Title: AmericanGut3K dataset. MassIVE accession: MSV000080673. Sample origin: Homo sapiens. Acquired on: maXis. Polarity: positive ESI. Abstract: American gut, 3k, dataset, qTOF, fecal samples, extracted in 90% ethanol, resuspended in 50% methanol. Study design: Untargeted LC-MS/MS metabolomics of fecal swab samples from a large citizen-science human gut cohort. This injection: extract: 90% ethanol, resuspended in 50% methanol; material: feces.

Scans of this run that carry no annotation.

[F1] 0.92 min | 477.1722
146.0137 : 129
200.0655 : 98
210.0453 : 136
221.0922 : 90
258.0646 : 206
276.0687 : 232
289.0807 : 77
294.0917 : 224
299.0923 : 108
330.0810 : 72
347.1010 : 77
347.1319 : 113
373.9489 : 67
376.1316 : 88
415.2539 : 90
456.1809 : 77
475.1260 : 77
477.1735 : 999

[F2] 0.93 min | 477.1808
136.0766 : 173
197.9628 : 87
218.0690 : 186
219.0778 : 96
220.1240 : 179
232.0871 : 87
237.0890 : 90
242.1041 : 247
247.0551 : 87
258.0667 : 204
276.0790 : 306
277.0752 : 145
305.9475 : 102
372.4548 : 108
381.1325 : 90
433.2100 : 87
459.1880 : 99
477.1741 : 999

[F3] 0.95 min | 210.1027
77.0586 : 40
78.0658 : 50
84.0815 : 47
87.0445 : 449
89.0609 : 356
103.0399 : 695
103.0764 : 147
107.0427 : 71
107.0711 : 62
109.1037 : 82
119.0710 : 43
147.0594 : 53
163.0977 : 999
164.0708 : 43
164.1033 : 88
165.0799 : 91
178.9196 : 46
191.0890 : 45

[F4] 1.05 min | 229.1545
97.9697 : 638
103.0768 : 723
110.0229 : 787
118.0859 : 511
144.9572 : 468
146.9675 : 489
171.0579 : 616
173.0791 : 532
176.0903 : 340
186.9544 : 616
186.9832 : 680
196.0977 : 659
204.9710 : 999
211.0803 : 511
212.0911 : 659

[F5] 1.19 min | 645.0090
170.0836 : 441
234.0783 : 697
296.8984 : 627
301.0604 : 674
346.0548 : 465
347.1689 : 906
368.8665 : 488
394.4066 : 999
399.1093 : 534
433.9866 : 697
453.1750 : 441
458.1833 : 604
458.7325 : 581
526.0417 : 441
540.8752 : 627
559.5793 : 651
602.0082 : 465
645.0104 : 651

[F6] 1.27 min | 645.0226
166.1012 : 500
214.0643 : 280
247.9693 : 292
270.9204 : 353
302.0328 : 329
321.9623 : 512
337.1990 : 329
428.1387 : 268
465.0960 : 268
487.6805 : 402
493.5622 : 378
495.1989 : 305
517.1218 : 305
541.0271 : 426
565.9886 : 292
617.8323 : 512
621.1177 : 378
645.0200 : 999

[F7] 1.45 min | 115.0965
90.9498 : 999

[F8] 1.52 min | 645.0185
175.0408 : 511
188.0747 : 710
268.1406 : 511
272.1622 : 644
306.0799 : 688
391.0462 : 533
416.7220 : 533
479.9913 : 555
486.7178 : 688
491.8309 : 644
523.5890 : 533
552.0411 : 733
553.3851 : 799
559.4517 : 710
582.8170 : 644
588.4157 : 844
605.0598 : 599
643.3120 : 999

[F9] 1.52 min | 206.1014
118.0668 : 45
130.0663 : 51
132.0838 : 71
143.0739 : 95
144.0756 : 119
146.0593 : 420
147.0682 : 90
148.0629 : 42
170.0632 : 90
181.9495 : 44
188.0712 : 999
189.0731 : 97

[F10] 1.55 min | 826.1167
188.0714 : 218
205.0925 : 174
206.9678 : 84
214.9913 : 97
266.9260 : 97
291.9568 : 104
349.9875 : 121
401.9110 : 97
417.4635 : 131
444.2315 : 84
503.4459 : 84
540.0085 : 80
622.0304 : 999
633.6772 : 124
657.7739 : 101
726.8760 : 111
732.2896 : 111
757.5397 : 80

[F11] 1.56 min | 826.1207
146.0603 : 71
188.0690 : 195
204.0827 : 80
205.0973 : 135
206.1006 : 80
291.9376 : 96
329.8985 : 62
392.8405 : 60
455.9896 : 60
514.7189 : 71
531.6571 : 62
566.8572 : 94
622.0316 : 999
623.0279 : 154
626.0844 : 64
638.1626 : 66
642.9835 : 66
644.4285 : 62

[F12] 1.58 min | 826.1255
146.0589 : 77
186.0815 : 64
188.0721 : 217
205.0978 : 353
206.1001 : 105
274.9385 : 75
331.9586 : 83
349.9741 : 64
393.9699 : 149
414.9020 : 68
482.7585 : 63
508.5181 : 83
573.5974 : 61
591.0067 : 72
621.9519 : 94
622.0246 : 999
623.0297 : 96
650.4082 : 74

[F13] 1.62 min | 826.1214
132.0836 : 108
144.0785 : 83
188.0675 : 328
189.0781 : 140
205.1007 : 398
209.0186 : 80
235.0248 : 75
393.9728 : 95
395.0198 : 78
410.1220 : 88
415.8649 : 88
539.9888 : 95
562.2673 : 78
611.1451 : 80
622.0323 : 999
623.0316 : 175
624.0849 : 80
717.1335 : 88

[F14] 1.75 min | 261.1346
84.0449 : 24
86.0623 : 13
86.0981 : 90
98.0597 : 12
116.0566 : 10
126.0935 : 14
130.0509 : 36
132.1037 : 108
135.1183 : 13
142.0582 : 12
169.0854 : 11
186.0445 : 10
198.1136 : 30
199.1214 : 20
200.1202 : 11
229.0238 : 13
244.1233 : 58
261.1326 : 999

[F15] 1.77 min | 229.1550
86.0978 : 292
87.0956 : 101
103.0070 : 86
116.0691 : 640
117.0761 : 70
128.9349 : 70
132.0999 : 67
142.9630 : 76
145.0586 : 127
145.9323 : 86
146.0256 : 98
155.1041 : 67
175.1355 : 73
191.9828 : 89
192.0338 : 76
196.0981 : 73
227.1311 : 98
229.1566 : 999

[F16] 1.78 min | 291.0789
86.0990 : 48
106.0888 : 77
121.0580 : 45
132.0646 : 43
146.0250 : 57
164.0740 : 47
165.1154 : 77
179.0324 : 61
204.0078 : 52
213.1633 : 43
214.0382 : 50
231.0779 : 52
245.0492 : 47
245.1547 : 104
249.0549 : 52
249.8157 : 50
276.9169 : 50
289.0905 : 999

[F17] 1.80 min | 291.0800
132.0657 : 82
133.0158 : 49
139.0516 : 45
229.1031 : 56
231.0859 : 96
245.1559 : 44
273.1427 : 55
289.0879 : 999
289.1567 : 61
291.0833 : 404

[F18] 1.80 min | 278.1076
86.0623 : 62
115.9653 : 62
117.0135 : 70
118.0674 : 60
124.0956 : 87
129.1004 : 77
136.0586 : 87
136.9313 : 60
189.0402 : 95
191.0492 : 67
191.0886 : 92
219.1048 : 62
245.1250 : 87
251.0783 : 62
254.9534 : 80
262.1065 : 67
276.1122 : 999
278.1111 : 165

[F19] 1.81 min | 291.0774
84.0750 : 43
122.0280 : 41
160.0377 : 43
163.0209 : 41
177.0457 : 49
189.1300 : 67
195.0575 : 42
205.0479 : 62
231.0838 : 135
251.0790 : 56
289.0881 : 999

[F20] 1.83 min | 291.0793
221.0711 : 52
231.0865 : 57
289.0894 : 999

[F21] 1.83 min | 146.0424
84.0818 : 49
90.9929 : 103
91.0164 : 72
104.0292 : 82
116.9694 : 64
117.9462 : 59
118.9426 : 59
119.0020 : 87
121.0226 : 74
125.0340 : 64
126.0438 : 673
127.0371 : 69
128.0426 : 44
128.9585 : 56
132.9819 : 56
133.0342 : 375
135.0485 : 105
146.0424 : 999

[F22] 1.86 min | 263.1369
261.1317 : 999
263.1364 : 258

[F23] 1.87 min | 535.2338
135.0665 : 42
179.0621 : 51
261.1336 : 272
262.1213 : 58
267.1419 : 89
267.1688 : 53
278.0912 : 51
279.1447 : 71
295.0503 : 44
297.0905 : 999
298.0938 : 204
299.0895 : 46
304.1548 : 47
338.2178 : 49
439.9868 : 53
441.4424 : 77
487.5735 : 67
513.0505 : 44

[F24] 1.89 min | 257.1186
89.0607 : 310
90.0639 : 73
91.0771 : 42
133.0859 : 177
177.1116 : 121
239.1496 : 999
240.1515 : 107

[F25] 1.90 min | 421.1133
131.0039 : 48
160.0992 : 56
177.0509 : 48
184.1175 : 77
190.0633 : 48
207.0500 : 60
215.1028 : 64
238.1328 : 50
242.1096 : 98
255.9807 : 58
258.0773 : 60
283.0997 : 62
297.1266 : 50
320.1300 : 56
384.9691 : 60
419.1530 : 62
419.1781 : 58
421.1122 : 999

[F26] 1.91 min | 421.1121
151.0631 : 85
175.1277 : 111
197.0101 : 81
208.0966 : 88
229.0858 : 104
233.1576 : 91
237.1328 : 130
239.0851 : 169
262.0669 : 140
282.0197 : 94
312.1342 : 85
332.8867 : 101
339.0564 : 140
355.8121 : 104
368.0079 : 120
401.0383 : 94
419.1920 : 120
421.1103 : 999

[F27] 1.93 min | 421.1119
120.0831 : 187
136.0730 : 78
153.0650 : 96
166.0957 : 84
175.0746 : 87
191.0696 : 140
199.0799 : 81
200.0770 : 90
266.1040 : 78
337.1096 : 87
359.0912 : 81
375.1882 : 81
377.1808 : 134
378.0898 : 84
419.1497 : 171
419.1828 : 131
419.2290 : 180
421.1129 : 999

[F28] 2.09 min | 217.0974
86.0929 : 48
117.9891 : 52
127.0496 : 52
141.0026 : 70
144.0822 : 999
145.0861 : 232
148.1108 : 48
153.0534 : 55
170.0294 : 46
170.1195 : 52
171.0919 : 59
172.0282 : 53
187.0815 : 44
193.1031 : 52
193.1337 : 63
199.1420 : 88
199.1631 : 46
217.0989 : 957

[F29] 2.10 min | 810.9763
128.0705 : 367
138.0536 : 306
144.0670 : 116
170.0808 : 506
174.1218 : 106
186.0774 : 113
188.0559 : 106
188.0929 : 999
204.0841 : 155
305.1179 : 113
370.1314 : 148
391.1668 : 158
405.1699 : 171
421.1501 : 174
454.0346 : 119
608.2319 : 451
609.2067 : 119
748.9467 : 151

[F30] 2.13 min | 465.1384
86.1004 : 65
91.0373 : 38
110.0715 : 37
131.0079 : 38
163.0385 : 40
165.0857 : 40
239.1483 : 43
286.0807 : 45
298.1316 : 42
305.1593 : 50
306.1513 : 40
308.2076 : 39
345.0602 : 38
385.1407 : 120
402.0175 : 55
407.0239 : 42
445.2552 : 40
465.1390 : 999
